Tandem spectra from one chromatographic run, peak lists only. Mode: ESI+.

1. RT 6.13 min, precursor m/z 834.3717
mz & I % \\
244.128 & 5 \\
380.157 & 5 \\
438.197 & 10 \\
455.218 & 52 \\
512.238 & 16 \\
534.220 & 30 \\
563.242 & 10 \\
591.242 & 100 \\
666.310 & 21 \\
799.324 & 6 \\
816.359 & 22 \\
817.335 & 63 \\

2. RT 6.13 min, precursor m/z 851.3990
mz & I % \\
455.221 & 14 \\
534.220 & 7 \\
591.249 & 21 \\
816.335 & 8 \\
817.323 & 17 \\
834.357 & 100 \\

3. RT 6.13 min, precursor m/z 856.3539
mz & I % \\
834.361 & 100 \\

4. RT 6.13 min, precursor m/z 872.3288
mz & I % \\
856.342 & 100 \\

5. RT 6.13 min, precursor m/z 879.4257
mz & I % \\
280.089 & 5 \\
455.218 & 11 \\
512.251 & 5 \\
537.190 & 24 \\
591.235 & 21 \\
666.314 & 5 \\
816.343 & 5 \\
817.327 & 18 \\
834.361 & 100 \\
872.313 & 96 \\

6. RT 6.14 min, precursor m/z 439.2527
mz & I % \\
126.059 & 1 \\
224.177 & 1 \\
268.157 & 1 \\
302.122 & 1 \\
349.264 & 1 \\
351.232 & 2 \\
352.222 & 1 \\
377.253 & 1 \\
393.244 & 1 \\
395.259 & 5 \\
397.231 & 4 \\
418.129 & 4 \\
421.241 & 1 \\
439.251 & 100 \\

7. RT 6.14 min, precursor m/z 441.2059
mz & I % \\
70.068 & 18 \\
127.088 & 15 \\
155.084 & 11 \\
156.073 & 9 \\
173.094 & 34 \\
198.146 & 17 \\
210.153 & 12 \\
212.107 & 7 \\
228.159 & 7 \\
230.116 & 10 \\
269.119 & 9 \\
271.101 & 7 \\
406.165 & 16 \\
439.245 & 100 \\

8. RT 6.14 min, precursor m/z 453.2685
mz & I % \\
100.115 & 4 \\
209.162 & 8 \\
210.147 & 7 \\
226.191 & 5 \\
326.277 & 8 \\
336.228 & 11 \\
409.272 & 6 \\
411.256 & 5 \\
435.328 & 56 \\
453.274 & 100 \\

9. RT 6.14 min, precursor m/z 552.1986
mz & I % \\
70.067 & 6 \\
138.060 & 9 \\
168.069 & 9 \\
177.072 & 6 \\
186.075 & 12 \\
200.055 & 9 \\
210.151 & 9 \\
259.094 & 17 \\
276.103 & 9 \\
280.096 & 9 \\
336.233 & 12 \\
411.256 & 9 \\
435.328 & 35 \\
453.274 & 100 \\

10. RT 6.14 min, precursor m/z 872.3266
mz & I % \\
869.614 & 1 \\
872.314 & 100 \\

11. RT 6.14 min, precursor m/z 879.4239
mz & I % \\
455.221 & 4 \\
591.242 & 9 \\
816.347 & 4 \\
817.351 & 11 \\
834.365 & 58 \\
872.305 & 100 \\

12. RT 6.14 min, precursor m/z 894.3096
mz & I % \\
280.092 & 7 \\
455.227 & 7 \\
591.242 & 7 \\
817.359 & 7 \\
832.328 & 7 \\
834.357 & 45 \\
878.317 & 7 \\
879.329 & 100 \\

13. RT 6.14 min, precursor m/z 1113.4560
mz & I % \\
280.087 & 9 \\
546.214 & 8 \\
558.244 & 8 \\
613.216 & 8 \\
634.241 & 8 \\
635.459 & 8 \\
699.242 & 8 \\
850.140 & 9 \\
856.334 & 84 \\
858.243 & 9 \\
894.084 & 9 \\
894.315 & 100 \\
894.521 & 18 \\
1109.938 & 9 \\

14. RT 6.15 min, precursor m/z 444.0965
mz & I % \\
70.068 & 17 \\
104.111 & 17 \\
114.092 & 17 \\
127.038 & 26 \\
139.039 & 17 \\
142.037 & 17 \\
153.033 & 17 \\
155.028 & 34 \\
172.053 & 26 \\
184.075 & 53 \\
245.062 & 26 \\
266.058 & 100 \\
369.061 & 26 \\
444.094 & 66 \\

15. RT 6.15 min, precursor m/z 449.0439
mz & I % \\
121.067 & 1 \\
122.028 & 1 \\
130.089 & 1 \\
142.034 & 1 \\
144.103 & 2 \\
170.083 & 1 \\
211.102 & 1 \\
221.016 & 5 \\
267.051 & 2 \\
293.032 & 13 \\
311.041 & 3 \\
351.076 & 8 \\
358.168 & 2 \\
449.042 & 100 \\

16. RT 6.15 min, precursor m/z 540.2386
mz & I % \\
141.104 & 12 \\
252.114 & 12 \\
284.109 & 12 \\
293.032 & 12 \\
354.174 & 16 \\
355.185 & 16 \\
380.187 & 12 \\
399.171 & 24 \\
417.179 & 98 \\
435.190 & 28 \\
449.036 & 100 \\
469.248 & 16 \\
504.223 & 20 \\
522.216 & 38 \\

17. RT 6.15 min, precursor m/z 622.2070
mz & I % \\
104.111 & 5 \\
221.030 & 10 \\
279.236 & 5 \\
280.089 & 100 \\
284.113 & 5 \\
343.138 & 10 \\
361.150 & 5 \\
529.250 & 5 \\
604.208 & 8 \\

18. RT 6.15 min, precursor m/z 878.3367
mz & I % \\
358.165 & 50 \\
591.225 & 50 \\
719.297 & 75 \\
737.318 & 100 \\
875.620 & 75 \\

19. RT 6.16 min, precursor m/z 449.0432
mz & I % \\
85.033 & 1 \\
88.021 & 1 \\
97.033 & 3 \\
122.029 & 1 \\
134.029 & 4 \\
136.066 & 3 \\
221.018 & 3 \\
251.031 & 2 \\
267.044 & 2 \\
293.036 & 13 \\
311.056 & 3 \\
351.076 & 6 \\
385.083 & 3 \\
449.042 & 100 \\

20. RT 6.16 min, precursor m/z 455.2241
mz & I % \\
70.068 & 32 \\
100.115 & 8 \\
110.068 & 8 \\
116.074 & 8 \\
155.081 & 20 \\
212.099 & 12 \\
227.105 & 12 \\
244.130 & 30 \\
293.039 & 16 \\
301.155 & 12 \\
437.333 & 16 \\
438.197 & 12 \\
449.045 & 100 \\
455.218 & 62 \\

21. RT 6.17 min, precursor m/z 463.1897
mz & I % \\
72.084 & 1 \\
173.096 & 1 \\
237.159 & 1 \\
244.077 & 1 \\
263.109 & 1 \\
342.015 & 1 \\
386.156 & 1 \\
388.158 & 1 \\
406.170 & 5 \\
428.151 & 1 \\
430.087 & 1 \\
431.224 & 1 \\
445.182 & 2 \\
463.189 & 100 \\

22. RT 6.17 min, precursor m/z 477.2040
mz & I % \\
70.068 & 5 \\
187.106 & 5 \\
297.104 & 5 \\
323.144 & 5 \\
342.022 & 5 \\
380.163 & 5 \\
406.173 & 5 \\
432.182 & 5 \\
445.179 & 5 \\
459.154 & 5 \\
463.183 & 100 \\

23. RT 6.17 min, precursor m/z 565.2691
mz & I % \\
104.075 & 10 \\
142.093 & 7 \\
205.121 & 7 \\
239.115 & 7 \\
240.124 & 7 \\
281.160 & 7 \\
325.130 & 13 \\
343.143 & 100 \\
361.153 & 51 \\
384.135 & 10 \\
419.199 & 10 \\
477.202 & 17 \\
529.240 & 17 \\
547.268 & 10 \\

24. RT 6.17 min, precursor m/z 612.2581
mz & I % \\
73.051 & 8 \\
111.045 & 19 \\
112.078 & 8 \\
128.071 & 19 \\
188.097 & 100 \\
257.112 & 11 \\
275.126 & 27 \\
293.130 & 28 \\
355.074 & 11 \\
357.065 & 15 \\
389.158 & 15 \\
407.162 & 78 \\
425.176 & 94 \\
594.243 & 11 \\

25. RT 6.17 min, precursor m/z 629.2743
mz & I % \\
172.098 & 19 \\
262.134 & 45 \\
408.181 & 100 \\
629.271 & 83 \\

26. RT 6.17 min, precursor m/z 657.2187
mz & I % \\
172.107 & 1 \\
188.083 & 1 \\
262.123 & 1 \\
304.101 & 1 \\
407.990 & 1 \\
408.178 & 8 \\
413.161 & 1 \\
497.148 & 1 \\
547.203 & 1 \\
622.244 & 1 \\
629.250 & 7 \\
629.807 & 1 \\
655.188 & 1 \\
657.215 & 100 \\

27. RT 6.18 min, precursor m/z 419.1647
mz & I % \\
71.091 & 7 \\
84.080 & 7 \\
85.107 & 5 \\
111.062 & 5 \\
114.090 & 5 \\
115.095 & 5 \\
118.084 & 5 \\
149.025 & 7 \\
185.087 & 5 \\
202.063 & 5 \\
210.155 & 5 \\
227.090 & 5 \\
334.162 & 7 \\
360.091 & 100 \\

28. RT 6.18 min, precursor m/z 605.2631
mz & I % \\
360.088 & 1 \\
419.147 & 1 \\
560.217 & 1 \\
561.196 & 1 \\
587.217 & 1 \\
588.246 & 1 \\
603.414 & 1 \\
605.255 & 100 \\

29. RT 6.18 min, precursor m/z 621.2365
mz & I % \\
475.249 & 7 \\
605.258 & 86 \\
621.235 & 100 \\

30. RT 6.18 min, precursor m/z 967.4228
mz & I % \\
459.220 & 1 \\
562.091 & 1 \\
603.245 & 1 \\
613.184 & 1 \\
621.217 & 15 \\
621.326 & 4 \\
625.090 & 1 \\
625.881 & 1 \\
752.213 & 1 \\
905.405 & 1 \\
949.404 & 1 \\
950.157 & 1 \\
950.396 & 1 \\
967.410 & 100 \\

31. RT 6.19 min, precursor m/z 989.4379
mz & I % \\
211.112 & 12 \\
229.119 & 7 \\
258.109 & 5 \\
276.112 & 12 \\
486.211 & 100 \\
504.217 & 10 \\
732.343 & 7 \\
967.405 & 45 \\

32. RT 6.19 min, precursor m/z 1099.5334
mz & I % \\
211.120 & 5 \\
258.100 & 5 \\
486.205 & 24 \\
504.239 & 9 \\
592.220 & 5 \\
817.363 & 5 \\
967.113 & 5 \\
967.458 & 5 \\
967.738 & 5 \\
971.396 & 5 \\
988.954 & 5 \\
989.153 & 5 \\
989.396 & 24 \\
1099.526 & 100 \\

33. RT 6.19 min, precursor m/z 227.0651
mz & I % \\
55.058 & 19 \\
83.089 & 17 \\
100.116 & 100 \\

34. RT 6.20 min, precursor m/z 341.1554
mz & I % \\
135.058 & 40 \\
163.052 & 10 \\
181.064 & 26 \\
192.076 & 13 \\
196.141 & 10 \\
205.073 & 13 \\
218.090 & 35 \\
220.108 & 21 \\
236.102 & 62 \\
238.084 & 13 \\
240.107 & 17 \\
264.099 & 22 \\
282.108 & 100 \\
341.157 & 29 \\

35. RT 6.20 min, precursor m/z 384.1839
mz & I % \\
84.082 & 4 \\
88.079 & 4 \\
100.075 & 6 \\
126.056 & 6 \\
172.094 & 12 \\
190.107 & 100 \\

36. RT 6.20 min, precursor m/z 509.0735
mz & I % \\
190.107 & 9 \\
234.997 & 7 \\
249.046 & 19 \\
329.008 & 5 \\
347.022 & 100 \\
384.179 & 5 \\

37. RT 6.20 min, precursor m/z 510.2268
mz & I % \\
89.063 & 7 \\
134.086 & 18 \\
181.050 & 9 \\
196.097 & 9 \\
221.093 & 11 \\
240.087 & 21 \\
311.160 & 9 \\
347.025 & 14 \\
348.020 & 15 \\
355.148 & 62 \\
373.153 & 100 \\
391.171 & 40 \\
456.184 & 12 \\
474.192 & 13 \\

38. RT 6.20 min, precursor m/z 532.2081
mz & I % \\
85.031 & 8 \\
89.063 & 8 \\
240.089 & 8 \\
311.165 & 8 \\
325.138 & 8 \\
343.146 & 20 \\
347.027 & 8 \\
351.005 & 8 \\
355.148 & 12 \\
369.158 & 20 \\
373.164 & 20 \\
391.159 & 12 \\
413.150 & 100 \\
514.167 & 12 \\

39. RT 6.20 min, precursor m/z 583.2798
mz & I % \\
155.086 & 5 \\
212.103 & 5 \\
226.123 & 5 \\
227.096 & 5 \\
244.139 & 10 \\
283.126 & 5 \\
340.153 & 7 \\
355.219 & 5 \\
369.149 & 5 \\
372.133 & 5 \\
413.141 & 12 \\
438.200 & 14 \\
455.215 & 100 \\
583.280 & 26 \\

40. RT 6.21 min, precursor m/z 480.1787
mz & I % \\
126.059 & 16 \\
138.055 & 40 \\
168.066 & 40 \\
186.075 & 100 \\
189.019 & 16 \\
200.057 & 32 \\
204.090 & 44 \\
207.030 & 16 \\
228.157 & 16 \\
230.792 & 16 \\
231.046 & 16 \\
259.090 & 65 \\
277.101 & 24 \\
351.074 & 32 \\

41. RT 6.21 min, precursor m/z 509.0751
mz & I % \\
234.995 & 6 \\
249.053 & 19 \\
255.061 & 32 \\
329.006 & 6 \\
347.020 & 100 \\
480.237 & 6 \\

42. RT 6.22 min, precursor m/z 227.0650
mz & I % \\
55.059 & 14 \\
83.089 & 12 \\
100.118 & 100 \\

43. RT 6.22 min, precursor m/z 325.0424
mz & I % \\
69.011 & 13 \\
85.031 & 17 \\
86.036 & 100 \\
113.047 & 51 \\
136.039 & 27 \\
138.059 & 13 \\
139.025 & 13 \\
151.059 & 33 \\
163.016 & 13 \\
164.999 & 21 \\
179.046 & 75 \\
194.066 & 13 \\
206.016 & 13 \\
227.061 & 41 \\

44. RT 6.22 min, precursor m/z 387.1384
mz & I % \\
69.035 & 17 \\
73.031 & 4 \\
85.029 & 6 \\
97.030 & 30 \\
109.031 & 4 \\
115.040 & 17 \\
123.057 & 100 \\
133.048 & 15 \\
139.035 & 5 \\
143.037 & 5 \\
145.049 & 6 \\
157.050 & 7 \\
184.071 & 7 \\

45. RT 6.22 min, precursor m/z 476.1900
mz & I % \\
70.067 & 10 \\
112.092 & 5 \\
116.074 & 15 \\
139.032 & 5 \\
147.065 & 3 \\
173.093 & 5 \\
202.063 & 8 \\
296.078 & 5 \\
313.094 & 16 \\
330.118 & 5 \\
347.140 & 5 \\
380.160 & 5 \\
458.176 & 10 \\
476.190 & 100 \\

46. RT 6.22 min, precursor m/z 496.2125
mz & I % \\
89.061 & 9 \\
134.083 & 14 \\
135.046 & 8 \\
180.069 & 8 \\
181.047 & 9 \\
196.098 & 15 \\
221.095 & 7 \\
240.085 & 14 \\
313.141 & 6 \\
355.145 & 53 \\
373.156 & 100 \\
391.168 & 36 \\
460.190 & 17 \\
478.197 & 12 \\

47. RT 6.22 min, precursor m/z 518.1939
mz & I % \\
236.093 & 13 \\
310.122 & 4 \\
325.133 & 4 \\
343.141 & 20 \\
351.150 & 5 \\
355.148 & 21 \\
369.163 & 23 \\
373.159 & 29 \\
391.174 & 10 \\
413.150 & 100 \\
430.206 & 5 \\
460.187 & 6 \\
478.194 & 6 \\
518.190 & 13 \\

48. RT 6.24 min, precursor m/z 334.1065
mz & I % \\
85.031 & 7 \\
86.035 & 5 \\
127.035 & 5 \\
128.041 & 7 \\
134.063 & 9 \\
137.061 & 13 \\
141.048 & 14 \\
152.071 & 8 \\
180.069 & 12 \\
185.037 & 13 \\
198.078 & 6 \\
202.063 & 100 \\
257.112 & 5 \\
276.110 & 5 \\

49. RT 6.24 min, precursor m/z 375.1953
mz & I % \\
70.068 & 16 \\
74.059 & 12 \\
128.039 & 12 \\
155.081 & 12 \\
158.093 & 21 \\
175.121 & 21 \\
198.082 & 12 \\
202.065 & 100 \\
239.104 & 12 \\
257.114 & 12 \\
259.142 & 12 \\
340.159 & 12 \\
358.155 & 21 \\
375.192 & 63 \\

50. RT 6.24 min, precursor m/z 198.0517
mz & I % \\
41.042 & 35 \\
43.057 & 100 \\
44.054 & 18 \\
71.087 & 69 \\
94.041 & 44 \\
95.065 & 26 \\
96.059 & 67 \\
108.060 & 44 \\
121.053 & 91 \\
125.039 & 26 \\
135.067 & 44 \\
167.058 & 26 \\
170.154 & 65 \\
181.071 & 35 \\

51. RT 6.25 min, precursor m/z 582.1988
mz & I % \\
582.198 & 100 \\

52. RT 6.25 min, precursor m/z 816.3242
mz & I % \\
211.107 & 26 \\
469.184 & 54 \\
582.198 & 100 \\
816.327 & 5 \\

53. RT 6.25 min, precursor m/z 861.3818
mz & I % \\
211.114 & 20 \\
348.136 & 5 \\
469.184 & 100 \\
816.299 & 18 \\

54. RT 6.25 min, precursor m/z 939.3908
mz & I % \\
110.060 & 1 \\
211.112 & 5 \\
469.178 & 16 \\
519.176 & 1 \\
576.246 & 1 \\
597.027 & 1 \\
599.223 & 1 \\
816.315 & 3 \\
821.397 & 1 \\
861.477 & 2 \\
861.803 & 1 \\
861.918 & 1 \\
921.314 & 1 \\
939.385 & 100 \\

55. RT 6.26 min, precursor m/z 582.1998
mz & I % \\
428.034 & 1 \\
564.176 & 1 \\
582.191 & 100 \\

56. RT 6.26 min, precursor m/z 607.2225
mz & I % \\
590.183 & 1 \\
598.161 & 2 \\
607.220 & 100 \\

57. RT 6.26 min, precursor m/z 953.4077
mz & I % \\
607.210 & 100 \\

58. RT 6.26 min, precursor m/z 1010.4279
mz & I % \\
953.387 & 100 \\

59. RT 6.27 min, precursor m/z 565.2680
mz & I % \\
141.103 & 8 \\
173.096 & 8 \\
201.094 & 8 \\
219.137 & 25 \\
274.133 & 8 \\
302.144 & 8 \\
348.178 & 29 \\
381.204 & 12 \\
418.502 & 8 \\
419.213 & 100 \\
461.225 & 12 \\
511.233 & 8 \\
521.243 & 8 \\
529.252 & 8 \\

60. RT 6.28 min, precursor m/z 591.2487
mz & I % \\
574.210 & 1 \\
591.242 & 100 \\

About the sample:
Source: Haliotis discus hannai
Mass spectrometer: ABI Sciex 5600 TripleTOF
This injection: acclimation: 30 °C for 62 days; treatment: 31 °C acute heat for 3 hours; method: positive ion mode, HILIC; material: hepatopancreas; heat exposure: group H exposure to 31°C for 3hours; chromatography: HILIC; Acquity UPLC BEH Amide (100 x 2.1mm, 1.7µm)
Dataset: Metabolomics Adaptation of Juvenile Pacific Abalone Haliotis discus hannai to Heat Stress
